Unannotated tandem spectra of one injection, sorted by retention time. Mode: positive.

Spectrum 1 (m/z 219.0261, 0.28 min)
219.0273 Th, 100
98.9766 Th, 12
144.9909 Th, 11
90.0548 Th, 9
129.1017 Th, 8
134.9554 Th, 8
154.0822 Th, 7
215.0030 Th, 7
184.0133 Th, 7
181.9698 Th, 6
158.0112 Th, 6

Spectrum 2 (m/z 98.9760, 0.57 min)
98.9756 Th, 100
83.1194 Th, 10

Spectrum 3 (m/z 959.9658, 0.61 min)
959.9626 Th, 100
921.9984 Th, 16
329.9888 Th, 9
713.7982 Th, 9
958.0244 Th, 9
708.5011 Th, 9
941.4865 Th, 9
597.7293 Th, 8
673.4462 Th, 8
822.9716 Th, 7
807.9589 Th, 7
273.1010 Th, 7
433.9274 Th, 7
455.1230 Th, 7

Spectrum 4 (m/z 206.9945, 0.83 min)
206.9931 Th, 100
164.9853 Th, 44
189.0134 Th, 15
116.9643 Th, 12
149.0121 Th, 12
174.9729 Th, 11
178.0325 Th, 11
134.9923 Th, 11
146.9853 Th, 10
185.0300 Th, 8
132.9598 Th, 8
145.9635 Th, 8
165.9641 Th, 8
158.9734 Th, 7

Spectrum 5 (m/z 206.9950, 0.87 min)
206.9928 Th, 100
150.9659 Th, 20
128.9650 Th, 20
188.9950 Th, 15
165.9920 Th, 15
164.9832 Th, 14
162.0601 Th, 14
133.0479 Th, 13
144.9625 Th, 12
189.9677 Th, 12
131.0671 Th, 12
132.9588 Th, 10
132.9950 Th, 10
158.9764 Th, 10

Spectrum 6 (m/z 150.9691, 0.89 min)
150.9688 Th, 100
132.9571 Th, 22
111.9610 Th, 9
132.0044 Th, 9
146.9989 Th, 5

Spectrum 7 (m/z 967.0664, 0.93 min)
922.0090 Th, 100
923.0146 Th, 39
790.0064 Th, 10
921.9077 Th, 9
675.9951 Th, 9
677.9630 Th, 9
921.7964 Th, 9
272.1094 Th, 8
575.6398 Th, 8
245.9381 Th, 7
519.2240 Th, 7
441.9816 Th, 7
502.8690 Th, 7
532.8453 Th, 6

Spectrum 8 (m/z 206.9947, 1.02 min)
206.9948 Th, 100
164.9809 Th, 31
178.9628 Th, 13
151.9822 Th, 12
94.0026 Th, 10
162.9741 Th, 10
158.9731 Th, 10
110.1069 Th, 9
188.9800 Th, 9
133.9883 Th, 8
182.9624 Th, 8
160.0004 Th, 8
165.0342 Th, 8
175.9693 Th, 7

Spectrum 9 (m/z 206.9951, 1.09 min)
206.9937 Th, 100
174.9825 Th, 19
164.9867 Th, 16
160.9586 Th, 13
183.0116 Th, 13
176.9815 Th, 13
101.9707 Th, 12
81.0691 Th, 12
132.9600 Th, 12
177.9820 Th, 12
189.0091 Th, 11
131.1025 Th, 10
116.9918 Th, 10
98.9752 Th, 10

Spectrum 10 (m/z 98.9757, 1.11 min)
98.9760 Th, 100
98.5087 Th, 17
98.0670 Th, 8
97.9695 Th, 6

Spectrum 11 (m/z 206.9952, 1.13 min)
206.9936 Th, 100
164.9842 Th, 23
98.9777 Th, 17
132.9577 Th, 13
150.9677 Th, 13
165.0414 Th, 11
176.9866 Th, 10
176.9273 Th, 9
179.0202 Th, 9
144.9839 Th, 8
158.9693 Th, 8
179.0373 Th, 8
103.0537 Th, 7
193.9668 Th, 7

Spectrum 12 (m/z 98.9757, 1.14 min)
98.9753 Th, 100
97.9894 Th, 4

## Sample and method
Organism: Mus musculus
Acquired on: maXis
Preparation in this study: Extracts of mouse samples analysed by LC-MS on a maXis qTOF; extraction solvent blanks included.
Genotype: wild type
Model: MUP-uPA
Title: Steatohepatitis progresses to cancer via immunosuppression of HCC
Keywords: HCC, NAFLD, NASH
MassIVE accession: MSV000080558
